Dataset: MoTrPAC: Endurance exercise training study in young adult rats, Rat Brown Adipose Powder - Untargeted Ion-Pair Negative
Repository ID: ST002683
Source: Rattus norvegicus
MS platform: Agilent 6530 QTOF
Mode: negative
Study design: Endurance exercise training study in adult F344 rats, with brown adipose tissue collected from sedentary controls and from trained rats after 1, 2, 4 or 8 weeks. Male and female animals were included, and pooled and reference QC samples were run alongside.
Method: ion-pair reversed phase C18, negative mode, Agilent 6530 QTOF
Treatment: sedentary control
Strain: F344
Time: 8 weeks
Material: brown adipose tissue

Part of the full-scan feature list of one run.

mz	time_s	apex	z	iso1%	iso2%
434.953	427	4.2e3	1	43	-
482.980	427	3.8e3	-	-	-
540.971	427	3.5e3	-	-	-
556.970	427	3.5e3	-	-	-
176.988	427	3.4e3	-	-	-
562.982	427	2.6e3	-	-	-
511.016	427	2.6e3	-	-	-
518.952	427	2.1e3	-	-	-
516.955	428	4.8e3	-	-	-
440.960	428	4.4e3	-	-	-
223.020	428	2.7e3	-	-	-
229.012	429	4.5e3	-	-	-
119.947	429	4.1e3	-	-	-
1108.120	429	3.9e3	-	-	-
1086.137	430	4.6e3	-	-	-
1016.640	430	4.4e3	-	-	-
856.097	430	3.5e3	-	-	-
178.018	430	3.2e3	-	-	-
270.934	430	2.5e3	-	-	-
1072.609	430	2.1e3	-	-	-
864.124	430	2.1e3	-	-	-
763.032	431	9.5e3	1	41	-
726.098	431	9.2e3	-	-	-
892.121	431	7.3e3	1	28	-
612.570	431	6.9e3	-	-	-
1006.151	431	6.1e3	-	-	-
559.028	431	4.4e3	-	-	-
774.099	431	4.2e3	-	-	-
982.152	431	3.5e3	-	-	-
673.594	431	2.8e3	2	52	-
699.081	431	2.7e3	-	-	-
718.022	431	2.2e3	-	-	-
99.117	432	2.6e3	-	-	-
1006.652	432	2.1e3	-	-	-
603.049	434	4.6e3	-	-	-
578.028	434	4.0e3	-	-	-
700.075	434	3.9e3	-	-	-
408.013	434	3.6e3	-	-	-
943.622	434	2.6e3	-	-	-
698.078	435	9.5e3	-	-	-
576.031	435	8.7e3	-	-	-
319.044	435	3.7e3	-	-	-
960.591	435	3.2e3	2	72	-
778.043	435	3.2e3	1	38	38
681.075	435	2.9e3	2	74	-
655.995	435	2.9e3	-	-	-
952.110	435	2.6e3	-	-	-
727.100	435	2.4e3	-	-	-
782.060	436	9.4e3	1	31	13
954.614	436	8.1e3	2	76	-
638.024	436	7.4e3	1	28	16
673.093	436	4.8e3	-	-	-
962.596	436	4.4e3	-	-	-
802.030	436	4.3e3	1	49	-
1064.626	436	4.2e3	2	83	-
1023.620	436	3.3e3	2	92	-
820.090	436	3.0e3	-	-	-
730.087	436	2.5e3	-	-	-
902.089	436	2.4e3	1	38	-
800.024	436	2.4e3	-	-	-
551.044	436	2.4e3	-	-	-
904.581	436	2.3e3	-	-	-
963.095	436	2.3e3	-	-	-
1075.617	436	2.1e3	-	-	-
726.041	437	7.3e3	1	21	-
119.948	437	4.8e3	-	-	-
804.042	437	3.5e3	-	-	-
826.106	437	3.1e3	-	-	-
842.072	437	3.1e3	-	-	-
766.086	437	2.8e3	-	-	-
829.082	437	2.5e3	-	-	-
1087.136	437	2.3e3	-	-	-
1108.115	438	2.9e3	1	35	-
421.970	439	6.6e3	-	-	-
1105.109	439	2.1e3	-	-	-
645.096	440	5.7e3	1	35	-
383.984	440	3.0e3	-	-	-
237.951	440	2.9e3	-	-	-
1029.117	440	2.7e3	1	67	-
1023.101	440	2.6e3	-	-	-
319.955	440	2.5e3	-	-	-
407.022	441	1.0e4	1	14	-
404.048	441	9.1e3	1	25	-
429.011	441	4.5e3	-	-	-
502.016	441	4.2e3	-	-	-
420.017	441	4.2e3	-	-	-
385.038	441	3.6e3	-	-	-
343.969	441	3.4e3	-	-	-
480.034	441	3.1e3	-	-	-
508.031	441	3.1e3	-	-	-
667.078	441	3.0e3	-	-	-
259.022	441	2.8e3	-	-	-
1127.092	441	2.6e3	1	42	-
437.984	441	2.2e3	-	-	-
426.029	442	7.0e3	-	-	-
344.027	442	5.1e3	-	-	-
400.980	442	4.1e3	1	43	-
343.974	442	3.7e3	-	-	-
501.959	442	2.5e3	-	-	-
425.973	443	4.0e3	-	-	-
390.001	443	2.5e3	-	-	-
520.984	443	2.4e3	-	-	-
143.992	444	7.4e3	-	-	-
358.950	444	5.0e3	-	-	-
401.956	444	2.8e3	-	-	-
446.965	444	2.6e3	-	-	-
432.979	444	2.5e3	-	-	-
277.182	444	2.4e3	-	-	-
494.931	444	2.4e3	-	-	-
580.987	445	5.6e3	1	20	-
469.030	445	4.5e3	-	-	-
464.987	445	2.9e3	-	-	-
524.970	445	2.7e3	-	-	-
465.989	445	2.6e3	-	-	-
519.941	445	2.2e3	-	-	-
438.986	445	2.2e3	-	-	-
589.977	445	2.1e3	-	-	-
398.983	446	9.3e3	1	20	-
498.984	446	8.7e3	-	-	-
480.987	446	8.5e3	1	20	45
440.966	446	5.8e3	-	-	-
416.982	446	5.6e3	-	-	-
434.952	446	4.3e3	-	-	-
131.946	446	3.6e3	-	-	-
562.986	446	3.5e3	-	-	-
662.988	446	2.8e3	-	-	-
483.966	446	2.6e3	-	-	-
680.961	446	2.2e3	-	-	-
310.203	446	2.2e3	-	-	-
316.980	447	6.6e3	-	-	-
587.004	447	6.2e3	1	27	-
347.012	447	4.8e3	-	-	-
540.972	447	3.7e3	-	-	-
545.014	447	2.5e3	-	-	-
538.999	447	2.4e3	-	-	-
640.946	447	2.1e3	-	-	-
319.958	447	2.1e3	-	-	-
556.970	448	3.4e3	-	-	-
600.954	448	2.4e3	-	-	-
171.988	448	2.3e3	-	-	-
318.976	449	2.6e3	-	-	-
484.975	449	2.6e3	-	-	-
431.010	450	3.7e3	-	-	-
524.977	450	3.5e3	-	-	-
187.982	451	9.0e3	-	-	-
113.023	451	6.4e3	-	-	-
425.001	451	5.9e3	-	-	-
115.997	451	5.1e3	-	-	-
466.991	451	4.4e3	-	-	-
548.991	451	4.2e3	-	-	-
468.990	451	4.0e3	-	-	-
507.002	451	3.8e3	-	-	-
349.013	451	3.6e3	-	-	-
442.973	451	3.5e3	-	-	-
157.013	451	3.4e3	-	-	-
271.012	451	3.2e3	-	-	-
360.972	451	3.2e3	-	-	-
85.028	451	3.0e3	-	-	-
1024.004	451	2.7e3	-	-	-
444.969	451	2.2e3	-	-	-
530.947	451	2.2e3	-	-	-
189.009	452	6.9e3	-	-	-
342.997	452	5.8e3	-	-	-
437.003	452	5.5e3	-	-	-
459.031	452	5.4e3	-	-	-
474.969	452	5.3e3	-	-	-
606.991	452	3.9e3	-	-	-
439.980	452	3.7e3	-	-	-
476.103	452	3.7e3	-	-	-
600.966	452	3.6e3	-	-	-
348.970	452	3.1e3	-	-	-
160.964	452	3.1e3	-	-	-
534.977	452	2.8e3	-	-	-
376.990	452	2.4e3	-	-	-
339.006	452	2.4e3	-	-	-
384.992	452	2.3e3	-	-	-
436.948	452	2.2e3	-	-	-
584.978	452	2.1e3	-	-	-
87.010	453	4.6e3	-	-	-
580.132	453	3.0e3	-	-	-
311.016	454	9.4e3	-	-	-
313.990	454	6.4e3	-	-	-
320.093	454	4.8e3	-	-	-
435.088	454	3.2e3	-	-	-
236.948	454	2.6e3	-	-	-
169.012	454	2.3e3	-	-	-
342.075	454	2.2e3	-	-	-
490.988	455	6.3e3	-	-	-
497.003	455	5.4e3	-	-	-
432.113	455	5.1e3	-	-	-
408.989	455	4.2e3	-	-	-
415.001	455	4.0e3	-	-	-
572.987	455	3.7e3	-	-	-
254.967	455	2.6e3	-	-	-
654.993	455	2.2e3	-	-	-
368.979	457	2.4e3	-	-	-
319.955	457	2.3e3	-	-	-
576.931	457	2.3e3	-	-	-
374.993	458	8.3e3	1	18	-
456.995	458	5.3e3	1	22	-
